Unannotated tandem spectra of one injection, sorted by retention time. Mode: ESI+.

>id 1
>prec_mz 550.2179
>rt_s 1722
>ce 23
|M/Z|Relative intensity|
|-----|-----|
|117.8086|100|
|92.5221|100|
|78.3900|98|
|63.7638|97|
|83.3860|95|
|120.4879|94|
|244.5579|94|
|406.6604|94|
|117.8616|93|
|71.5608|93|
|215.2837|93|
|85.8013|93|
|157.7854|85|
|253.7961|85|
|86.8063|80|

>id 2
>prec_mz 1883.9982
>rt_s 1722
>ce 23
|M/Z|Relative intensity|
|-----|-----|
|202.0887|100|
|519.2244|63|
|606.7723|62|
|160.1304|62|
|188.9608|61|
|477.1764|55|
|196.3553|51|

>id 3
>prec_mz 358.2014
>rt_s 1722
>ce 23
|M/Z|Relative intensity|
|-----|-----|
|202.0657|100|
|242.8783|70|
|150.8211|67|

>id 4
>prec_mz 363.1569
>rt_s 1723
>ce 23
|M/Z|Relative intensity|
|-----|-----|
|363.1567|100|
|233.0551|76|
|164.2032|29|
|324.7243|26|
|205.0446|23|
|203.2431|23|
|142.1817|22|

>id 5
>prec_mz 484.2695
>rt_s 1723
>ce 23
|M/Z|Relative intensity|
|-----|-----|
|404.9055|100|
|200.8171|99|
|193.9670|98|
|370.1517|94|
|52.0280|92|
|225.1818|85|

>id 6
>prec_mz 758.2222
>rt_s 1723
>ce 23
|M/Z|Relative intensity|
|-----|-----|
|299.0616|100|
|503.1074|57|
|429.0885|47|
|355.0697|35|
|415.0365|35|
|359.0282|28|
|281.0511|23|
|239.0945|16|
|221.0846|11|
|167.0558|10|
|149.0451|9|
|295.1035|9|
|225.0431|8|
|758.2191|6|
|341.0182|6|
|352.9130|3|
|296.9229|3|
|658.9401|3|
|229.8646|3|
|376.2272|3|
|289.2693|2|

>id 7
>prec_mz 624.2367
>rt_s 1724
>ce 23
|M/Z|Relative intensity|
|-----|-----|
|202.0658|100|
|295.1032|95|
|239.0951|75|
|482.6894|59|
|242.8570|53|
|88.9783|52|
|92.9351|52|
|318.7891|52|
|79.9209|51|

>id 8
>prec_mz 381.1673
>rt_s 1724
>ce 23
|M/Z|Relative intensity|
|-----|-----|
|381.1673|100|
|226.1180|6|
|87.9215|5|
|302.1554|5|

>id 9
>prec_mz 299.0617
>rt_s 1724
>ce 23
|M/Z|Relative intensity|
|-----|-----|
|299.0620|100|
|207.0152|44|
|270.0141|42|

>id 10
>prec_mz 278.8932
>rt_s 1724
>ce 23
|M/Z|Relative intensity|
|-----|-----|
|124.0402|100|
|191.2263|97|
|212.0900|97|
|146.1330|81|
|80.9477|76|

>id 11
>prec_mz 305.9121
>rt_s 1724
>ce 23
|M/Z|Relative intensity|
|-----|-----|
|59.0015|100|
|90.8378|100|
|168.8009|95|
|118.3777|95|
|195.5889|95|
|69.1917|92|
|73.5428|90|
|137.1712|89|

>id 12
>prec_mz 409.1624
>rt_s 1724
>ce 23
|M/Z|Relative intensity|
|-----|-----|
|409.1631|100|
|84.9097|28|
|68.9955|27|
|283.7925|26|

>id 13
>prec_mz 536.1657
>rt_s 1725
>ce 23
|M/Z|Relative intensity|
|-----|-----|
|299.0618|100|
|415.0372|35|
|281.0508|32|
|503.1063|29|
|519.1393|17|
|382.0186|17|
|78.9716|17|
|235.7695|16|
|329.0426|16|
|203.0708|16|
|78.9809|15|

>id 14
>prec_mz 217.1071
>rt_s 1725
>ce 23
|M/Z|Relative intensity|
|-----|-----|
|217.1066|100|
|155.0704|37|
|56.9618|20|
|165.8278|19|

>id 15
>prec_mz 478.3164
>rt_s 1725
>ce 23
|M/Z|Relative intensity|
|-----|-----|
|111.1111|100|
|158.1580|89|
|410.9789|82|
|234.9306|75|

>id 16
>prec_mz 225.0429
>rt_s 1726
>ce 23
|M/Z|Relative intensity|
|-----|-----|
|225.0428|100|
|95.9018|31|

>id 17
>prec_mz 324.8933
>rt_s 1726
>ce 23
|M/Z|Relative intensity|
|-----|-----|
|88.9780|100|
|158.0629|93|
|141.0987|86|

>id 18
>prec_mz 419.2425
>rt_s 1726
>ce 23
|M/Z|Relative intensity|
|-----|-----|
|350.8930|100|
|86.0873|87|
|55.9292|75|
|200.8738|75|
|76.9324|75|

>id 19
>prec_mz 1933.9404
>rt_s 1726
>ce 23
|M/Z|Relative intensity|
|-----|-----|
|1332.9058|100|
|160.1646|85|
|291.6496|78|
|686.1929|75|
|411.0643|75|
|245.3332|74|
|243.1613|67|
|260.7243|67|

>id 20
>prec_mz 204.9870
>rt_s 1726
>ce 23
|M/Z|Relative intensity|
|-----|-----|
|204.9870|100|
|88.9781|14|
|56.0287|8|
|95.8848|8|

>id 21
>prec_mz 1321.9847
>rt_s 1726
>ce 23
|M/Z|Relative intensity|
|-----|-----|
|1321.9889|100|
|202.0888|63|
|1119.5012|35|
|576.4235|35|
|263.9965|32|
|350.8206|32|
|464.1487|30|
|481.7721|30|
|556.6628|29|
|374.4624|29|
|323.1710|29|
|543.9370|28|
|435.0236|27|
|355.4388|27|
|165.1058|27|
|639.4596|26|

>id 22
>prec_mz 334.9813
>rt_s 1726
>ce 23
|M/Z|Relative intensity|
|-----|-----|
|205.0233|100|
|57.1793|68|
|92.7134|67|
|131.2321|65|
|307.4558|65|
|102.5362|64|
|88.1669|63|
|255.2713|63|
|108.4198|62|
|173.8482|61|
|113.6198|60|
|138.7392|58|
|151.2948|57|
|98.6059|55|
|108.3786|54|

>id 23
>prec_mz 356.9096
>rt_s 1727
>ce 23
|M/Z|Relative intensity|
|-----|-----|
|51.9568|100|
|328.3556|92|
|259.8797|86|

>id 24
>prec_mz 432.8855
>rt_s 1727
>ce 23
|M/Z|Relative intensity|
|-----|-----|
|87.0797|100|
|109.0455|90|
|77.9564|90|
|97.0342|85|
|102.9001|82|

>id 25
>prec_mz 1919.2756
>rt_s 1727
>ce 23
|M/Z|Relative intensity|
|-----|-----|
|870.8561|100|
|206.8969|87|
|1035.5607|84|
|248.4779|80|
|210.5870|78|
|508.5309|75|
|430.9840|73|
|294.8942|73|

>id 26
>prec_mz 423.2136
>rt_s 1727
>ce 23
|M/Z|Relative intensity|
|-----|-----|
|423.2138|100|
|202.0655|17|
|249.9687|11|
|126.9198|10|
|83.9415|9|

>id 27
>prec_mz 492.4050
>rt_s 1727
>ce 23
|M/Z|Relative intensity|
|-----|-----|
|108.7407|100|
|69.4445|90|
|52.8854|87|
|238.3711|84|
|130.5541|84|
|89.9490|80|
|52.8632|79|
|63.2920|75|

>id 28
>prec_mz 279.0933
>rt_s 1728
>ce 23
|M/Z|Relative intensity|
|-----|-----|
|279.0932|100|
|244.8783|19|
|185.0151|18|
|258.7213|18|
|210.1812|17|
|50.9835|17|
|55.0216|16|

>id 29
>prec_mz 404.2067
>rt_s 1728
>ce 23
|M/Z|Relative intensity|
|-----|-----|
|242.9399|100|
|236.0313|96|
|134.8438|95|
|228.0363|87|
|119.9079|85|
|142.0688|83|
|313.2814|80|
|115.0676|79|

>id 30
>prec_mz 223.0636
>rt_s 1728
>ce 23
|M/Z|Relative intensity|
|-----|-----|
|223.0638|100|
|75.9532|16|
|219.0495|14|
|151.8910|12|
|90.9680|12|
|117.0719|11|
|113.9246|11|

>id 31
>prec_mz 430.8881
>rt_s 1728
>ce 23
|M/Z|Relative intensity|
|-----|-----|
|361.0264|100|
|360.0294|58|
|325.0783|54|
|213.1101|50|
|341.9781|45|
|79.0514|43|
|156.1187|42|

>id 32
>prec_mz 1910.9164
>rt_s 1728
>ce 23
|M/Z|Relative intensity|
|-----|-----|
|1019.0022|100|
|176.7462|98|
|190.6386|96|
|270.2719|94|
|241.4835|93|
|187.2232|92|
|473.6739|87|
|237.2874|85|

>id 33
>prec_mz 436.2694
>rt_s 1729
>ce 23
|M/Z|Relative intensity|
|-----|-----|
|367.0380|100|
|132.8490|86|
|50.7116|83|
|290.5055|82|
|57.9941|79|
|107.4037|77|

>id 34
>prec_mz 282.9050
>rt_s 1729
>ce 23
|M/Z|Relative intensity|
|-----|-----|
|223.8852|100|
|99.9257|99|
|70.9587|92|

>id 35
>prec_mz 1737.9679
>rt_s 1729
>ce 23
|M/Z|Relative intensity|
|-----|-----|
|381.6932|100|
|160.5156|95|
|526.6237|93|
|541.2064|93|
|529.6764|91|
|289.4702|85|

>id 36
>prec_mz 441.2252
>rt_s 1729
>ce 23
|M/Z|Relative intensity|
|-----|-----|
|441.2243|100|
|316.1217|5|
|158.1859|4|
|333.8018|4|

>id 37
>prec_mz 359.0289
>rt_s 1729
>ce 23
|M/Z|Relative intensity|
|-----|-----|
|79.1242|100|
|150.4512|92|
|84.3897|87|
|102.4657|82|
|193.6726|82|
|116.3690|80|
|63.2259|76|
|52.3901|75|
|211.1851|75|
|54.7748|74|
|119.9750|73|
|77.6726|69|
|275.4868|67|

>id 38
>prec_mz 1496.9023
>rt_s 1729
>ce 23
|M/Z|Relative intensity|
|-----|-----|
|408.7116|100|
|726.4368|95|
|1297.7240|89|
|1176.8741|89|
|433.4221|80|

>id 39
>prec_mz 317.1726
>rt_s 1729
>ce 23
|M/Z|Relative intensity|
|-----|-----|
|119.0658|100|
|207.7293|96|
|114.2859|83|
|184.1608|83|
|50.3813|82|
|144.2749|81|
|167.4927|76|

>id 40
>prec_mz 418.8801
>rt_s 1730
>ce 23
|M/Z|Relative intensity|
|-----|-----|
|350.8916|100|
|322.0027|97|
|73.9144|89|
|311.9176|86|
|196.0270|78|
|411.2743|78|

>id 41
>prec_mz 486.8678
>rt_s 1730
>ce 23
|M/Z|Relative intensity|
|-----|-----|
|178.9549|100|
|78.9334|96|
|380.2108|94|
|433.1123|93|
|389.4172|88|
|64.9295|88|
|62.0275|82|

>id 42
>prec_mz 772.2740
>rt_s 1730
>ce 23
|M/Z|Relative intensity|
|-----|-----|
|107.9670|100|
|455.3059|66|
|167.0132|59|
|456.6727|58|
|444.8409|58|
|469.2245|57|
|395.3383|54|
|492.3302|53|

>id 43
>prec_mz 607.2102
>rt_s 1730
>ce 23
|M/Z|Relative intensity|
|-----|-----|
|273.9846|100|
|95.0074|87|
|286.8285|84|
|462.2319|82|

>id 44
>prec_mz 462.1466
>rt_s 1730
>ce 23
|M/Z|Relative intensity|
|-----|-----|
|149.8528|100|
|366.1129|90|
|142.9780|87|
|389.8204|87|
|176.8860|86|
|72.9846|84|
|320.3535|80|

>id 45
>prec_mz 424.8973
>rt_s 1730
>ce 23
|M/Z|Relative intensity|
|-----|-----|
|259.2664|100|
|274.8944|87|
|86.0212|83|
|62.0553|75|

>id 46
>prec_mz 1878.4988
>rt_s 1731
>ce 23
|M/Z|Relative intensity|
|-----|-----|
|1382.8364|100|
|1750.0808|100|
|593.2124|87|
|1675.5598|84|
|1583.7826|83|
|410.2048|78|
|232.0224|72|
|287.6743|67|
|245.9814|64|

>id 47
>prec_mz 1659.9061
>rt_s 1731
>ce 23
|M/Z|Relative intensity|
|-----|-----|
|255.8055|100|
|521.6111|97|
|292.5421|93|
|305.6480|91|
|422.8173|86|
|239.4661|86|
|194.4985|80|

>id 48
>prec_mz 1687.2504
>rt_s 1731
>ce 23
|M/Z|Relative intensity|
|-----|-----|
|269.1059|100|
|274.4386|93|
|327.8776|89|
|308.1674|85|

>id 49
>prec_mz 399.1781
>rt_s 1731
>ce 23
|M/Z|Relative intensity|
|-----|-----|
|399.1776|100|
|209.2247|3|
|168.1889|2|
|128.8619|2|
|102.8844|2|

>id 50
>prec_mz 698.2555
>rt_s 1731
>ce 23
|M/Z|Relative intensity|
|-----|-----|
|295.1035|100|
|369.1213|86|
|239.0954|60|
|221.0847|55|
|88.9781|32|
|80.9481|31|
|234.2456|30|
|467.9773|29|
|328.9914|29|
|134.9817|27|
|129.0396|26|
|148.1724|24|

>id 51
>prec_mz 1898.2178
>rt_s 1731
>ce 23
|M/Z|Relative intensity|
|-----|-----|
|1449.8044|100|
|357.9665|98|
|327.2119|85|
|1183.9385|85|
|444.2162|77|
|221.1435|76|
|259.5223|75|
|203.6431|74|
|402.9596|73|
|453.2707|72|

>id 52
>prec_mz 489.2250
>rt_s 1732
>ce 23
|M/Z|Relative intensity|
|-----|-----|
|489.2246|100|
|127.6376|8|
|219.5649|8|
|381.8786|8|
|240.3940|7|
|81.5150|7|
|327.5501|7|
|59.4903|7|
|61.8624|7|
|73.0872|7|

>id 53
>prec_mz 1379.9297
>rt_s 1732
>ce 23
|M/Z|Relative intensity|
|-----|-----|
|1233.3171|100|
|748.9691|87|
|845.7463|87|
|267.7325|86|
|772.2247|84|
|1229.2789|84|
|534.5719|81|
|925.8836|79|
|330.9165|78|
|300.6935|77|
|669.4538|76|

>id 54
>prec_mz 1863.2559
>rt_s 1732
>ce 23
|M/Z|Relative intensity|
|-----|-----|
|1088.3285|100|
|1099.1859|93|
|941.3885|89|
|194.6792|85|
|185.2407|84|
|150.6845|81|
|169.0638|78|
|160.5886|76|
|214.3897|70|

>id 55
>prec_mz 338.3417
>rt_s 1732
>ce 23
|M/Z|Relative intensity|
|-----|-----|
|338.3425|100|
|88.9784|17|
|276.9143|16|
|144.9804|15|
|55.0701|13|

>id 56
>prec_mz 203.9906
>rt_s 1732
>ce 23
|M/Z|Relative intensity|
|-----|-----|
|203.9906|100|
|176.1244|12|
|63.9566|12|
|74.0669|11|
|86.9088|10|

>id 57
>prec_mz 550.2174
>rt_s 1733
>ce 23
|M/Z|Relative intensity|
|-----|-----|
|284.2819|100|
|121.8912|97|
|143.9781|94|
|318.6973|94|
|77.0775|91|

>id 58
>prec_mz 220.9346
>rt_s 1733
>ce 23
|M/Z|Relative intensity|
|-----|-----|
|90.9766|100|
|214.1320|25|
|88.9780|23|
|98.0432|23|
|60.9792|22|
|74.9979|20|

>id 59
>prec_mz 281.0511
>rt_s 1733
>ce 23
|M/Z|Relative intensity|
|-----|-----|
|281.0508|100|
|70.8784|61|
|53.9846|54|
|84.1007|50|

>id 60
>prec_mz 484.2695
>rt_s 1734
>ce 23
|M/Z|Relative intensity|
|-----|-----|
|256.7106|100|
|146.1471|99|
|268.9746|95|
|115.0296|91|
|54.0053|83|

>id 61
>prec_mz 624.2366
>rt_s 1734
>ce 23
|M/Z|Relative intensity|
|-----|-----|
|203.0855|100|
|562.8538|26|
|295.1039|25|
|312.1128|23|
|103.9261|23|
|275.7229|20|

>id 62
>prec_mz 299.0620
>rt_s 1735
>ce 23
|M/Z|Relative intensity|
|-----|-----|
|299.0619|100|
|202.8237|39|
|75.9516|38|
|122.0391|34|

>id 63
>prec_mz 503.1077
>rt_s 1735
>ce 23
|M/Z|Relative intensity|
|-----|-----|
|299.0622|100|
|415.0371|65|
|149.0451|33|
|281.0508|29|
|167.0557|29|
|83.9075|24|
|217.0840|24|
|226.8775|23|
|200.1206|23|
|239.0957|23|
|191.0123|23|

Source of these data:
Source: Homo sapiens
Mass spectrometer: Thermo Orbitrap Exploris 240
Preparation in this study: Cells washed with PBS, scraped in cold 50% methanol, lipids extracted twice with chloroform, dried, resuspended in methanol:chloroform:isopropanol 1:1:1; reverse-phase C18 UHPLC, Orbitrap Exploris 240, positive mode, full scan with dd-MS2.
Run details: treatment: HCMV infection (TB40/E-GFP); material: cultured fibroblast cells; strain: HFF-hTERT fibroblasts; time: 48 hours post infection
Project: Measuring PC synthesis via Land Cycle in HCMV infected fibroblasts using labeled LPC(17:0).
